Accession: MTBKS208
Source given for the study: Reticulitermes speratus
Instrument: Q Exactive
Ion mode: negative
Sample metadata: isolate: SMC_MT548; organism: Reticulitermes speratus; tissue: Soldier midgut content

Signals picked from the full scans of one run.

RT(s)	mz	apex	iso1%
3499	309.9413	2.0e4	-
3499	397.9075	1.8e4	-
3499	249.9956	1.3e4	-
3501	728.6949	2.3e4	-
3501	503.7807	2.2e4	-
3503	296.9971	2.4e4	-
3503	259.9264	2.2e4	-
3503	334.9551	1.8e4	-
3503	274.8893	1.8e4	-
3503	464.0287	1.5e4	-
3505	637.7021	2.6e4	-
3505	321.9070	2.4e4	-
3505	340.2021	1.3e4	-
3508	569.8883	2.6e4	-
3508	427.8785	2.5e4	-
3508	342.8764	2.0e4	-
3508	396.8806	1.7e4	-
3508	483.7929	1.4e4	-
3508	278.9866	1.3e4	-
3510	641.7924	2.5e4	-
3510	567.7937	1.8e4	-
3510	299.1491	1.6e4	-
3512	545.9913	2.1e4	-
3514	344.9780	2.7e4	-
3514	340.8533	1.7e4	-
3514	380.9566	1.7e4	-
3514	316.9079	1.3e4	-
3516	309.8942	2.1e4	-
3516	376.9625	1.9e4	-
3516	657.7154	1.7e4	-
3518	486.7696	2.6e4	-
3518	476.0816	2.1e4	-
3518	504.8009	1.8e4	-
3518	333.9391	1.4e4	-
3521	507.7959	1.9e4	-
3521	460.0351	1.9e4	-
3521	525.8423	1.8e4	-
3523	452.0406	2.5e4	-
3523	348.8946	2.2e4	-
3523	560.9470	2.0e4	-
3523	511.8391	1.9e4	-
3523	358.8504	1.8e4	-
3523	488.7537	1.8e4	-
3523	300.0036	1.8e4	-
3523	434.8179	1.7e4	-
3523	372.0070	1.7e4	-
3523	391.8163	1.5e4	-
3525	441.9291	2.9e4	-
3525	350.9286	1.8e4	-
3525	259.9264	1.7e4	-
3527	371.9975	3.0e4	-
3527	312.1714	2.7e4	-
3527	332.8825	1.9e4	-
3527	331.8844	1.8e4	-
3527	464.0276	1.8e4	-
3529	539.7458	2.0e4	-
3529	365.8833	1.7e4	-
3529	348.8684	1.6e4	-
3529	475.9851	1.4e4	-
3531	482.8373	2.7e4	-
3531	343.0444	1.6e4	-
3531	383.8949	1.3e4	-
3532	484.7881	2.9e4	-
3532	375.8421	2.8e4	-
3532	282.9495	2.7e4	-
3532	535.2247	2.7e4	-
3532	584.7432	2.4e4	-
3532	537.7468	2.0e4	-
3532	506.0747	1.9e4	-
3532	416.0251	1.6e4	-
3532	263.8658	1.6e4	-
3532	619.7059	1.6e4	-
3532	231.9169	1.5e4	-
3532	471.8345	1.5e4	-
3532	283.9575	1.3e4	-
3535	457.7828	2.8e4	-
3535	395.9261	2.4e4	-
3535	256.9389	2.4e4	-
3535	654.7183	2.0e4	-
3535	277.1802	1.8e4	-
3535	326.8455	1.7e4	-
3535	263.1648	1.7e4	-
3535	237.9296	1.7e4	-
3535	438.9276	1.7e4	-
3535	476.0820	1.6e4	-
3535	311.9727	1.4e4	-
3537	381.9997	2.4e4	-
3537	446.9868	2.3e4	-
3537	342.8768	2.0e4	-
3537	471.7821	1.7e4	-
3537	484.8330	1.5e4	-
3537	411.9154	1.5e4	-
3537	362.9716	1.4e4	-
3539	319.9228	2.8e4	-
3539	307.0054	1.8e4	-
3539	454.7889	1.6e4	-
3539	233.9460	1.3e4	-
3542	399.8529	2.8e4	-
3542	391.0304	2.4e4	-
3542	434.8912	2.3e4	-
